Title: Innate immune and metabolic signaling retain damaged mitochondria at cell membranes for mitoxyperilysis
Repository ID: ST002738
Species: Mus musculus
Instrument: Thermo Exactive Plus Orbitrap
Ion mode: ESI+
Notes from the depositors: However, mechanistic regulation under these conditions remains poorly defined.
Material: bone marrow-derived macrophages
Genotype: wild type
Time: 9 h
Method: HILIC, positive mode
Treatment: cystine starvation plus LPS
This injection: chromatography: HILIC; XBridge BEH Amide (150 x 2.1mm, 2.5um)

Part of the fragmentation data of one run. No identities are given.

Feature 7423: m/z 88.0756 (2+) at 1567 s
high (> 50 %): m/z 88.0756
mid (15–50 %): m/z 70.0652
low (≤ 15 %): m/z 53.0388, 60.0446, 71.0492, 71.0685, 72.9981

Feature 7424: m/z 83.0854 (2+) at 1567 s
high (> 50 %): m/z 55.0545
mid (15–50 %): m/z 56.0498
low (≤ 15 %): m/z 53.0025, 83.0855

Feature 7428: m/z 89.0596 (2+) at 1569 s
high (> 50 %): m/z 89.0596
mid (15–50 %): m/z 58.0289
low (≤ 15 %): m/z 72.0443, 72.0807, 75.2067, 96.2067, 99.1758, 107.2178

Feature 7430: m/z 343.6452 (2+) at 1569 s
high (> 50 %): m/z 263.1457
mid (15–50 %): m/z 74.0600, 86.0599, 176.0916, 246.1192
low (≤ 15 %): m/z 98.0600, 157.0130, 158.0811, 221.1241, 264.1498

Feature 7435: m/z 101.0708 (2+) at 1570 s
high (> 50 %): m/z 57.0701, 59.0606
mid (15–50 %): m/z 55.0545
low (≤ 15 %): m/z 53.0025, 56.0498, 60.0446, 72.0807, 84.0444, 101.0709

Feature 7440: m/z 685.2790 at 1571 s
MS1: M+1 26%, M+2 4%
high (> 50 %): m/z 263.1458
mid (15–50 %): m/z 176.0917, 221.1242, 246.1193
low (≤ 15 %): m/z 186.0873

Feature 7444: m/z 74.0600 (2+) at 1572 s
high (> 50 %): m/z 74.0600
mid (15–50 %): m/z 56.0498, 57.0338

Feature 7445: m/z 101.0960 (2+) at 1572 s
high (> 50 %): m/z 57.0702, 59.0606
mid (15–50 %): m/z 55.0545
low (≤ 15 %): m/z 53.0025, 56.0498, 60.0446, 72.0808, 84.0443

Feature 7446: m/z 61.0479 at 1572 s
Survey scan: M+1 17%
high (> 50 %): m/z 61.0479
mid (15–50 %): m/z 61.0416

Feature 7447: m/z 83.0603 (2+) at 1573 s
high (> 50 %): m/z 55.0545, 83.0603
mid (15–50 %): m/z 56.0498

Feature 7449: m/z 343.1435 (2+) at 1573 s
high (> 50 %): m/z 263.1457
mid (15–50 %): m/z 74.0600, 86.0599, 176.0916, 246.1193
low (≤ 15 %): m/z 98.0600, 110.0600, 139.0025, 158.0811, 221.1241

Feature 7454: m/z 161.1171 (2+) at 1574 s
high (> 50 %): m/z 87.0440
mid (15–50 %): m/z 72.0807, 119.0189, 133.0647
low (≤ 15 %): m/z 57.0701, 84.0807, 105.0698, 119.0854, 133.1010, 144.1017

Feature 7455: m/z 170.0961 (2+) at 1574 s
high (> 50 %): m/z 170.0963
low (≤ 15 %): m/z 68.0495, 70.0651, 92.0494, 93.0572, 111.0916, 124.0062, 124.0870, 152.0705, 153.0696

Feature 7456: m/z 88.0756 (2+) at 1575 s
high (> 50 %): m/z 88.0756
mid (15–50 %): m/z 70.0652
low (≤ 15 %): m/z 53.0388, 60.0446, 71.0492, 71.0685, 72.9981

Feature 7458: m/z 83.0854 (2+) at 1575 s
high (> 50 %): m/z 55.0545
mid (15–50 %): m/z 56.0498
low (≤ 15 %): m/z 83.0854

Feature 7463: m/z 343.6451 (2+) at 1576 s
high (> 50 %): m/z 263.1457
mid (15–50 %): m/z 74.0600, 86.0599, 176.0916, 246.1192
low (≤ 15 %): m/z 98.0600, 110.0600, 158.0811, 221.1241, 264.1498

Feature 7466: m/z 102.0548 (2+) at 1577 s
high (> 50 %): m/z 56.0498
mid (15–50 %): m/z 84.0443, 102.0549
low (≤ 15 %): m/z 57.0702, 58.0735, 60.0446, 74.0601

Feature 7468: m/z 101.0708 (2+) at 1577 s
high (> 50 %): m/z 57.0702, 59.0606
mid (15–50 %): m/z 55.0545
low (≤ 15 %): m/z 53.0025, 56.0498, 60.0446, 72.0808, 84.0444, 101.0709

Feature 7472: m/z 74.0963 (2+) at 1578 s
high (> 50 %): m/z 74.0964
low (≤ 15 %): m/z 56.0498, 57.0338

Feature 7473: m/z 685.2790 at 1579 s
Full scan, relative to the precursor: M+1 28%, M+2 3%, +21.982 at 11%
high (> 50 %): m/z 263.1458
mid (15–50 %): m/z 176.0917, 221.1242, 246.1193
low (≤ 15 %): m/z 186.0872, 204.0977

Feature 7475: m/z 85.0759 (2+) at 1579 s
high (> 50 %): m/z 85.0760
mid (15–50 %): m/z 68.0496
low (≤ 15 %): m/z 57.0701, 58.0654, 67.0543, 91.2199

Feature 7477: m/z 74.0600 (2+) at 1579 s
high (> 50 %): m/z 74.0600
mid (15–50 %): m/z 56.0498, 57.0338

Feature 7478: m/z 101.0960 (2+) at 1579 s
high (> 50 %): m/z 57.0702, 59.0606
mid (15–50 %): m/z 55.0545
low (≤ 15 %): m/z 53.0025, 56.0498, 60.0446, 72.0808, 84.0444

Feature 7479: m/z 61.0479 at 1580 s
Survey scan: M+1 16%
high (> 50 %): m/z 61.0479
mid (15–50 %): m/z 61.0416

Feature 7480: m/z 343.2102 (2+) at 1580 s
high (> 50 %): m/z 263.1458
mid (15–50 %): m/z 74.0600, 86.0600, 176.0917, 221.1242, 246.1193
low (≤ 15 %): m/z 98.0600, 110.0600, 139.0025, 158.0811

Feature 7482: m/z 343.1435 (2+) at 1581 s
high (> 50 %): m/z 263.1458
mid (15–50 %): m/z 74.0600, 86.0600, 176.0917, 246.1193
low (≤ 15 %): m/z 98.0600, 110.0600, 139.0026, 158.0811, 221.1242

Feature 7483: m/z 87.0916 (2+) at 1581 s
high (> 50 %): m/z 70.0652, 87.0917
low (≤ 15 %): m/z 59.0494, 59.0606

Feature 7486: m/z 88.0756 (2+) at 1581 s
high (> 50 %): m/z 88.0756
mid (15–50 %): m/z 70.0651
low (≤ 15 %): m/z 60.0446, 71.0492, 71.0685, 72.9980

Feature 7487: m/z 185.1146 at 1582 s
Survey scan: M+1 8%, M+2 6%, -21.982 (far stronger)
high (> 50 %): m/z 185.1150
low (≤ 15 %): m/z 55.0545, 69.0700, 83.0855, 93.0699, 97.0649, 118.8987, 129.0183, 157.1014

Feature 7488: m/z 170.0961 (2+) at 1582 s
high (> 50 %): m/z 170.0963
low (≤ 15 %): m/z 70.0651, 92.0494, 93.0572, 111.0916, 124.0061, 124.0868, 152.0705
